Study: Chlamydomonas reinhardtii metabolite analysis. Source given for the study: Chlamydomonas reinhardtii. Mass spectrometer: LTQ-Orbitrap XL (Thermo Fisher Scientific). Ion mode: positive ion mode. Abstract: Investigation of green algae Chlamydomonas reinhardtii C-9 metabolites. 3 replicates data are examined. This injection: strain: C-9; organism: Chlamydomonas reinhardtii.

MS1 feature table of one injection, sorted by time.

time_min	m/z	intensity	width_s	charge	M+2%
20.23	506.1795	1.1e5	36	-	-
20.23	731.1205	1.1e5	39	-	-
20.23	787.1881	7.5e4	35	-	-
20.23	874.2214	6.5e4	35	1	-
20.23	522.2955	4.3e4	22	2	-
20.23	828.2282	3.5e4	26	-	-
20.23	896.2033	3.3e4	32	-	-
20.28	471.2084	2.1e5	19	1	-
20.28	272.0651	1.7e5	32	2	-
20.28	280.0513	1.7e5	35	2	-
20.28	173.0784	1.1e5	309	-	-
20.28	1073.4907	7.9e4	36	-	-
20.28	1053.3092	5.2e4	32	-	-
20.28	809.1702	4.3e4	39	-	-
20.28	1064.5037	4.2e4	32	-	-
20.34	220.0927	1.6e5	19	-	-
20.34	303.1451	8.4e4	26	1	-
20.34	264.0764	7.5e4	36	-	-
20.34	730.1667	5.1e4	84	-	-
20.39	187.1441	5.3e4	45	-	-
20.39	415.6992	3.8e4	72	-	-
20.45	799.1082	5.3e4	39	-	-
20.45	378.0804	4.2e4	23	-	-
20.45	191.6261	3.5e4	36	-	-
20.50	765.2062	8.3e4	32	1	-
20.50	309.1307	5.6e4	612	-	-
20.50	611.1194	4.2e4	36	-	-
20.50	558.0877	3.7e4	32	-	-
20.56	192.0867	2.1e5	26	-	-
20.56	663.1331	2.0e5	39	1	-
20.56	300.5646	1.9e5	20	2	-
20.56	1026.3723	1.7e5	16	1	12
20.56	543.1320	1.5e5	36	1	-
20.56	1113.4501	1.3e5	33	1	26
20.56	647.1169	1.1e5	36	1	-
20.56	292.5783	9.5e4	20	-	-
20.56	1535.4967	9.2e4	13	1	-
20.56	1094.8277	8.1e4	49	-	-
20.56	1073.9921	6.9e4	36	2	-
20.56	532.1357	5.9e4	16	2	-
20.56	343.1234	5.7e4	32	-	-
20.56	524.1496	5.2e4	16	-	-
20.56	1167.3027	4.9e4	16	-	-
20.56	1314.5843	4.7e4	16	2	-
20.56	605.1013	4.7e4	16	-	-
20.56	585.1169	4.5e4	36	-	-
20.56	1099.3157	4.2e4	16	-	-
20.56	1151.2867	4.1e4	16	-	-
20.56	564.2134	4.1e4	29	-	-
20.56	589.1286	4.1e4	32	-	-
20.56	991.3353	4.1e4	13	-	-
20.56	738.2235	3.9e4	16	-	-
20.56	1130.4193	3.8e4	10	-	-
20.56	284.5897	3.7e4	16	-	-
20.56	854.2860	3.2e4	16	-	-
20.61	751.2728	5.2e4	13	-	-
20.61	588.3062	4.7e4	29	2	-
20.66	615.3065	1.0e5	36	2	-
20.66	269.0856	5.7e4	19	-	-
20.66	316.1650	4.0e4	29	-	-
20.66	1459.1010	3.5e4	42	-	-
20.72	192.0743	4.8e4	36	-	-
20.72	1093.8256	4.7e4	26	-	-
20.72	1458.7662	4.6e4	36	-	-
20.77	1094.3270	1.1e5	46	1	-
20.77	1094.0763	1.0e5	29	2	-
20.77	810.3707	4.4e4	20	-	-
20.77	170.0653	4.4e4	20	-	-
20.83	193.5697	1.5e5	20	-	-
20.83	323.6920	4.9e4	26	-	-
20.83	171.5817	4.4e4	26	-	-
20.83	194.0660	3.5e4	23	-	-
20.88	342.1558	5.7e4	29	-	-
20.88	436.0103	4.6e4	30	-	-
20.88	971.9407	4.2e4	26	2	-
20.88	935.4417	3.7e4	30	1	-
20.88	556.2800	3.4e4	23	-	-
20.94	368.0229	1.1e5	26	-	-
20.94	175.0988	7.1e4	26	-	-
20.94	445.1329	4.2e4	23	-	-
20.94	1330.1252	3.3e4	33	2	-
20.99	194.1393	8.8e4	36	2	-
20.99	817.4156	6.4e4	30	-	-
21.05	181.0733	5.0e4	16	-	-
21.05	935.9435	3.7e4	23	-	-
21.10	304.1250	3.7e4	16	-	-
21.15	817.9169	6.2e4	39	-	-
21.15	267.1550	5.2e4	20	-	-
21.27	358.1219	7.7e4	20	-	-
21.27	586.3032	7.6e4	29	2	-
21.27	508.3129	3.6e4	29	-	-
21.32	445.1927	9.0e4	23	-	-
21.32	435.1669	3.4e4	382	-	-
21.32	535.2703	3.4e4	26	-	-
21.32	235.1686	3.3e4	30	-	-
21.38	689.2110	1.2e5	20	1	-
21.38	225.6392	5.6e4	23	-	-
21.38	425.6558	5.5e4	42	-	-
21.38	810.3721	4.0e4	39	-	-
21.43	196.1223	1.8e5	33	2	-
